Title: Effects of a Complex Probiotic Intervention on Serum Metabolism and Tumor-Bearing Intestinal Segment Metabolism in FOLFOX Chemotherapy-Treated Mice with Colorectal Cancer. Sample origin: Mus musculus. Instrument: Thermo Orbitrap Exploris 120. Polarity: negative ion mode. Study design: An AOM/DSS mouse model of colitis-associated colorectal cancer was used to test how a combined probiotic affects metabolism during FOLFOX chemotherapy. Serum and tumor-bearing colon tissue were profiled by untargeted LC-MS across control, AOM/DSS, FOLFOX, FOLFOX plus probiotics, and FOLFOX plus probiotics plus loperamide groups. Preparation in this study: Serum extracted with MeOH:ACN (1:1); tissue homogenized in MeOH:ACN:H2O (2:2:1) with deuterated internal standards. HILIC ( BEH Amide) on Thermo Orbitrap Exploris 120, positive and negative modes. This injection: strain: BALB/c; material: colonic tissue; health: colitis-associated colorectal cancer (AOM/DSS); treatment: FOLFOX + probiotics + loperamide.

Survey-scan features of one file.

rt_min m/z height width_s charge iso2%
3.03 604.863 1.4e6 5 1 49
3.03 552.894 1.3e6 3 - -
3.03 736.792 1.2e6 4 - -
3.03 737.787 9.8e5 5 - -
3.03 834.769 9.6e5 3 - -
3.03 735.796 9.1e5 3 - -
3.03 835.765 9.0e5 3 1 -
3.03 452.899 9.0e5 5 - -
3.03 1080.709 8.7e5 3 1 -
3.03 436.904 8.6e5 4 - -
3.03 940.803 8.4e5 3 - -
3.03 1078.715 8.1e5 3 - -
3.03 787.775 7.7e5 3 - -
3.03 356.939 7.6e5 3 - -
3.03 338.928 7.5e5 4 - -
3.03 1002.698 7.5e5 3 1 -
3.03 904.721 7.0e5 3 1 42
3.03 953.708 6.7e5 3 1 47
3.03 1001.702 5.9e5 3 - -
3.03 952.715 5.5e5 3 - -
3.03 532.923 5.3e5 4 - -
3.03 932.747 5.3e5 3 1 63
3.03 396.978 5.2e5 6 1 28
3.03 71.875 5.2e5 3 - -
3.03 1051.685 4.9e5 3 1 70
3.03 942.803 4.7e5 3 - -
3.03 748.852 4.7e5 3 - -
3.03 534.881 4.5e5 3 - -
3.03 494.955 4.3e5 5 1 36
3.03 786.283 4.1e5 3 - -
3.03 1050.692 4.0e5 3 - -
3.03 833.774 4.0e5 3 - -
3.03 737.295 4.0e5 3 - -
3.03 1000.707 3.7e5 3 - -
3.03 835.269 3.5e5 3 - -
3.03 902.730 3.3e5 3 - -
3.03 884.259 3.3e5 3 - -
3.03 228.063 3.2e5 5 - -
3.03 689.301 3.2e5 4 2 -
3.03 904.226 3.2e5 3 1 56
3.03 836.266 3.1e5 3 1 -
3.03 951.719 3.1e5 3 - -
3.03 953.214 3.0e5 3 1 98
3.03 438.902 3.0e5 3 - -
3.03 1118.652 2.9e5 3 1 -
3.03 687.310 2.9e5 3 - -
3.03 785.288 2.8e5 3 - -
3.03 632.857 2.6e5 3 - -
3.03 1002.203 2.6e5 3 - -
3.03 1053.180 2.4e5 3 2 -
3.03 377.208 2.4e5 5 - -
3.03 592.932 2.4e5 5 - -
3.03 132.946 2.3e5 5 - -
3.03 853.742 2.3e5 4 - -
3.03 160.992 2.2e5 5 - -
3.03 652.850 2.2e5 5 - -
3.03 855.237 2.0e5 3 - -
3.03 144.973 1.9e5 5 - -
3.03 1052.186 1.8e5 3 - -
3.03 240.951 1.8e5 3 - -
3.03 1005.185 1.7e5 5 - -
3.03 714.792 1.5e5 3 - -
3.03 608.909 1.4e5 5 - -
3.03 637.820 1.4e5 3 - -
3.04 550.876 1.0e6 6 1 46
3.04 885.746 6.7e5 5 - -
3.04 903.726 6.6e5 3 - -
3.04 984.718 6.3e5 3 - -
3.04 738.781 5.5e5 5 1 -
3.04 854.737 5.3e5 4 1 64
3.04 805.749 5.2e5 4 - -
3.04 690.808 4.4e5 3 - -
3.04 1120.644 4.3e5 3 1 60
3.04 1100.677 4.1e5 3 1 54
3.04 1003.198 3.3e5 3 2 -
3.04 738.288 3.2e5 4 - -
3.04 688.305 3.0e5 4 - -
3.04 630.899 2.8e5 4 - -
3.04 840.753 2.7e5 5 - -
3.04 755.765 2.7e5 5 - -
3.04 454.897 2.7e5 5 - -
3.04 510.882 2.6e5 5 - -
3.04 804.753 2.6e5 4 - -
3.04 97.978 2.6e5 5 - -
3.04 1070.659 2.4e5 3 - -
3.04 788.269 2.4e5 4 - -
3.04 76.313 2.3e5 4 - -
3.04 736.299 2.3e5 3 - -
3.04 789.760 2.2e5 4 - -
3.04 887.730 2.2e5 5 - -
3.04 856.233 2.2e5 4 2 -
3.04 436.944 2.1e5 3 - -
3.04 1073.642 2.1e5 3 - -
3.04 1103.652 1.9e5 3 - -
3.04 355.918 1.7e5 5 - -
3.04 1072.652 1.7e5 4 - -
3.04 1140.614 1.7e5 3 - -
3.04 806.246 1.7e5 5 - -
3.04 666.802 1.6e5 4 - -
3.04 715.792 1.6e5 3 - -
3.04 534.921 1.5e5 3 - -
3.04 933.247 1.5e5 3 - -
3.04 171.006 1.4e5 5 - -
3.05 756.760 4.0e5 6 - -
3.05 806.742 3.3e5 5 1 -
3.05 202.938 3.0e5 3 - -
3.05 253.092 2.7e5 4 - -
3.05 170.969 2.4e5 5 - -
3.05 638.811 2.2e5 5 - -
3.05 639.808 2.1e5 5 - -
3.05 1022.664 2.1e5 5 - -
3.05 657.788 1.8e5 7 - -
3.05 985.706 1.6e5 4 - -
3.05 974.668 1.5e5 2 - -
3.05 807.244 1.5e5 5 - -
3.05 758.255 1.4e5 5 - -
3.06 648.850 1.3e6 7 1 63
3.06 87.008 1.2e6 3 - -
3.06 119.017 8.0e5 3 - -
3.06 179.038 7.3e5 4 - -
3.06 99.008 4.3e5 5 - -
3.06 689.785 4.0e5 11 1 30
3.06 352.211 4.0e5 2 - -
3.06 440.139 3.9e5 5 - -
3.06 757.754 3.3e5 5 - -
3.06 706.776 3.2e5 5 - -
3.06 707.771 3.1e5 6 - -
3.06 206.066 2.5e5 4 - -
3.06 308.160 2.4e5 5 - -
3.06 824.720 2.3e5 7 1 -
3.06 956.687 2.2e5 5 - -
3.06 907.695 2.1e5 6 - -
3.06 142.998 2.0e5 2 - -
3.06 742.776 1.9e5 7 - -
3.06 237.061 1.9e5 2 - -
3.06 1055.656 1.8e5 3 - -
3.06 113.024 1.6e5 3 - -
3.06 173.056 1.6e5 3 - -
3.06 204.935 1.5e5 3 - -
3.06 922.697 1.5e5 5 - -
3.06 744.775 1.4e5 7 - -
3.07 658.783 3.3e5 6 - -
3.07 644.799 3.3e5 11 - -
3.07 137.996 3.0e5 13 - -
3.07 708.764 3.0e5 7 - -
3.07 758.747 2.7e5 6 - -
3.07 134.047 2.2e5 3 - -
3.07 709.757 2.2e5 5 - -
3.07 147.946 2.0e5 3 - -
3.08 102.056 7.4e5 4 - -
3.08 114.980 5.3e5 13 - -
3.08 808.724 2.5e5 3 - -
3.08 659.774 1.9e5 8 - -
3.08 646.798 1.8e5 9 - -
3.08 200.032 1.6e5 3 - -
3.08 759.734 1.6e5 6 - -
3.08 609.793 1.5e5 5 - -
3.08 809.711 1.4e5 4 - -
3.09 155.021 9.7e5 7 - -
3.09 159.077 5.1e5 3 - -
3.09 154.037 4.4e5 16 - -
3.09 726.744 2.6e5 7 - -
3.09 660.765 2.1e5 5 - -
3.09 710.743 1.7e5 5 - -
3.09 610.785 1.4e5 6 - -
3.10 158.970 8.2e5 9 - -
3.10 688.788 5.0e5 5 - -
3.10 189.087 2.9e5 2 - -
3.10 160.949 2.2e5 7 - -
3.10 117.954 1.7e5 10 - -
3.10 828.688 1.5e5 5 1 -
3.10 116.959 1.5e5 6 - -
3.10 631.742 1.5e5 6 1 -
3.12 233.077 1.0e6 3 - -
3.12 448.845 1.0e6 9 1 33
3.12 432.814 6.8e5 8 - -
3.12 546.822 5.2e5 8 - -
3.12 590.811 4.8e5 7 1 42
3.12 492.834 4.8e5 9 - -
3.12 530.791 4.6e5 8 1 36
3.12 394.858 4.2e5 10 - -
3.12 628.767 3.7e5 7 1 49
3.12 112.985 2.6e5 7 - -
3.12 175.072 2.3e5 5 - -
3.12 494.833 2.0e5 9 - -
3.12 728.730 2.0e5 6 - -
3.12 730.708 1.6e5 5 2 -
3.12 630.747 1.6e5 6 - -
3.12 729.720 1.6e5 5 - -
3.13 135.029 7.5e5 7 - -
3.13 434.812 2.8e5 8 - -
3.13 548.821 2.5e5 9 - -
3.13 125.900 1.7e5 13 - -
3.14 236.860 1.3e6 10 - -
3.14 334.837 1.2e6 9 1 32
3.14 252.892 1.0e6 11 1 20
3.14 123.902 3.4e5 14 - -
3.15 304.114 9.3e5 3 - -
3.15 171.066 9.2e5 3 - -
3.15 103.003 4.0e5 12 - -
3.15 296.882 3.2e5 10 - -
3.15 181.014 2.1e5 11 - -
3.15 670.835 1.5e5 16 - -
3.16 238.858 2.5e5 10 - -
3.17 215.103 1.8e5 3 - -
3.17 396.856 1.4e5 10 - -
3.18 493.830 2.8e5 10 - -
3.18 451.820 1.7e5 8 - -
3.18 530.848 1.7e5 9 - -
3.19 395.853 3.0e5 10 - -
3.19 353.843 2.5e5 10 - -
3.19 161.944 2.0e5 10 - -
3.19 297.876 1.5e5 10 - -
3.21 165.040 5.1e5 6 - -
3.21 376.065 2.4e5 3 - -
3.21 416.840 1.4e5 8 - -
3.22 205.082 7.5e5 3 - -
3.22 572.859 2.6e5 12 1 -
3.22 515.101 2.4e5 3 - -
3.22 432.871 2.3e5 8 - -
3.23 162.939 9.8e5 9 - -
3.23 185.093 9.4e5 4 - -
3.23 474.882 4.0e5 8 1 26
3.23 163.024 2.7e5 6 - -
3.23 392.936 2.0e5 9 - -
3.23 490.913 1.8e5 17 - -
3.24 376.905 5.4e5 8 1 24
3.24 193.985 4.5e5 3 - -
3.24 334.895 4.3e5 8 - -
3.24 264.040 4.2e5 4 - -
3.24 318.863 1.9e5 8 - -
3.24 379.879 1.5e5 5 - -
3.25 294.028 1.4e6 4 1 4
3.25 128.035 8.4e5 4 1 -
3.25 199.035 8.0e5 3 - -
3.25 278.928 6.1e5 7 1 16
3.25 236.918 2.8e5 6 - -
3.25 242.077 2.0e5 3 - -
3.25 243.038 1.5e5 3 - -
3.25 220.887 1.5e5 6 - -
3.26 230.039 3.3e5 3 - -
3.26 458.908 1.7e5 4 - -
3.26 156.005 1.6e5 14 - -
3.28 187.097 1.4e6 3 - -
3.28 190.015 1.4e6 3 - -
3.28 415.230 7.3e5 3 - -
3.28 262.954 7.2e5 3 - -
3.28 236.004 5.0e5 6 - -
3.28 360.931 4.3e5 3 - -
3.28 378.103 4.2e5 2 - -
3.28 165.019 4.2e5 9 - -
3.28 135.970 2.6e5 32 - -
3.28 278.986 2.4e5 3 - -
3.28 220.944 1.8e5 2 - -
3.28 194.905 1.5e5 4 - -
3.28 151.026 1.4e5 9 - -
3.28 283.027 1.4e5 5 - -
3.29 590.966 6.6e5 3 - -
3.29 508.963 6.5e5 2 - -
3.29 426.960 5.4e5 2 - -
3.29 442.991 5.3e5 2 - -
3.29 130.051 5.0e5 5 - -
3.29 360.988 4.6e5 3 - -
3.29 524.994 2.9e5 5 - -
3.29 532.925 1.4e5 3 - -
3.29 212.053 1.4e5 3 - -
3.30 374.041 8.0e5 3 - -
3.30 456.043 7.2e5 3 - -
3.30 522.015 6.8e5 2 - -
3.30 161.056 6.2e5 3 - -
3.30 672.968 3.7e5 5 - -
3.30 199.069 3.5e5 3 - -
3.30 292.038 3.1e5 3 - -
3.31 416.051 1.7e6 3 - -
3.31 680.956 1.4e6 13 - -
3.31 172.957 1.2e6 5 - -
3.31 614.984 1.2e6 13 1 -
3.31 252.045 1.1e6 4 - -
3.31 627.974 1.1e6 3 - -
3.31 762.959 1.1e6 11 1 -
3.31 498.054 1.1e6 3 - -
3.31 696.987 1.0e6 12 1 -
3.31 844.960 9.1e5 8 1 -
3.31 604.018 8.7e5 3 - -
3.31 545.970 8.0e5 12 - -
3.31 686.021 7.7e5 3 - -
3.31 668.975 7.6e5 3 - -
3.31 606.968 7.6e5 11 - -
3.31 709.978 7.2e5 3 - -
3.31 639.954 7.0e5 11 - -
3.31 565.967 6.6e5 12 - -
3.31 778.989 5.7e5 9 - -
3.31 926.963 5.6e5 4 - -
3.31 647.970 5.1e5 2 - -
3.31 594.989 5.1e5 4 - -
3.31 721.957 5.0e5 3 - -
3.31 802.952 4.5e5 3 1 -
3.31 733.939 4.5e5 3 - -
3.31 533.987 4.3e5 12 - -
3.31 786.920 4.2e5 3 - -
3.31 692.936 3.9e5 3 - -
3.31 884.953 3.9e5 9 - -
3.31 768.023 3.8e5 3 - -
3.31 553.986 3.7e5 11 - -
3.31 815.941 3.6e5 3 - -
3.31 587.474 3.5e5 3 - -
3.31 659.949 3.5e5 11 - -
3.31 635.990 3.4e5 4 - -
3.31 868.923 3.4e5 11 1 -
3.31 688.973 3.3e5 3 - -
3.31 628.474 3.1e5 11 - -
3.31 750.978 3.1e5 3 - -
3.31 700.953 2.9e5 5 - -
3.31 774.938 2.9e5 5 - -
3.31 640.455 2.6e5 11 - -
3.31 950.925 2.5e5 10 - -
3.31 966.959 2.1e5 5 - -
3.31 567.004 2.0e5 5 - -
3.31 745.917 2.0e5 12 - -
3.31 904.983 1.6e5 7 - -
3.31 337.235 1.6e5 7 - -
3.31 740.974 1.5e5 12 - -
3.31 505.471 1.5e5 11 - -
3.32 591.022 1.2e6 7 1 -
3.32 175.072 1.2e6 4 - -
3.32 715.036 1.1e6 3 1 -
3.32 586.972 1.0e6 9 - -
3.32 173.017 1.0e6 3 - -
3.32 821.000 9.7e5 5 1 -
3.32 402.998 5.7e5 5 - -
3.32 373.009 5.5e5 3 - -
3.32 757.481 5.5e5 2 - -
3.32 291.006 5.5e5 3 - -
3.32 704.500 5.3e5 3 2 -
3.32 903.003 5.0e5 3 1 -
3.32 171.027 4.6e5 6 - -
3.32 485.001 3.9e5 5 - -
3.32 674.489 3.6e5 3 - -
3.32 159.029 3.2e5 4 - -
3.32 320.996 3.2e5 7 - -
3.32 581.495 3.1e5 3 - -
3.32 389.999 2.9e5 4 - -
3.32 1008.967 2.9e5 3 - -
3.32 455.012 2.9e5 3 - -
3.32 860.994 2.9e5 3 - -
3.32 116.972 2.7e5 6 - -
3.32 669.475 2.7e5 10 - -
3.32 553.009 2.5e5 5 - -
3.32 616.494 2.4e5 7 - -
3.32 822.978 2.3e5 6 - -
3.32 539.503 2.2e5 4 - -
3.32 155.032 2.2e5 6 - -
3.32 657.495 2.2e5 5 - -
3.32 363.250 2.1e5 6 - -
3.32 722.458 2.1e5 5 - -
3.32 710.477 1.8e5 10 - -
3.32 73.000 1.6e5 5 - -
3.33 241.091 1.7e6 3 - -
3.33 234.046 1.6e6 3 - -
3.33 365.115 1.6e6 2 - -
3.33 564.037 1.5e6 3 1 -
3.33 447.118 1.5e6 2 - -
3.33 119.016 1.4e6 3 - -
3.33 179.037 1.4e6 3 - -
3.33 213.016 1.4e6 3 - -
3.33 187.108 1.4e6 3 - -
3.33 562.057 1.3e6 3 - -
3.33 529.121 1.3e6 2 - -
3.33 155.001 1.3e6 4 - -
3.33 233.086 1.2e6 2 - -
3.33 810.045 9.7e5 3 - -
3.33 704.081 9.4e5 3 - -
3.33 482.034 8.7e5 4 - -
3.33 611.123 8.2e5 2 - -
3.33 717.087 7.3e5 2 - -
3.33 663.498 6.5e5 3 - -
3.33 752.004 6.0e5 3 - -
3.33 892.048 5.8e5 3 - -
3.33 622.496 4.9e5 3 2 -
3.33 834.007 4.5e5 3 - -
3.33 592.485 4.4e5 4 - -
3.33 750.024 4.3e5 3 - -
3.33 196.993 4.0e5 5 - -
3.33 644.060 3.9e5 3 - -
3.33 580.505 3.9e5 3 - -
3.33 633.488 3.7e5 3 - -
3.33 675.478 3.7e5 4 - -
3.33 621.506 3.5e5 3 - -
3.33 255.109 3.3e5 5 - -
3.33 232.093 3.3e5 3 - -
3.33 177.040 3.2e5 5 - -
3.33 166.983 3.1e5 3 - -
3.33 716.480 3.1e5 4 - -
3.33 209.003 3.0e5 5 - -
3.33 974.050 2.7e5 3 - -
3.33 769.461 2.6e5 3 - -
3.33 551.485 2.6e5 5 - -
3.33 138.987 2.4e5 3 - -
3.33 998.011 2.4e5 3 - -
3.33 730.020 2.1e5 3 - -
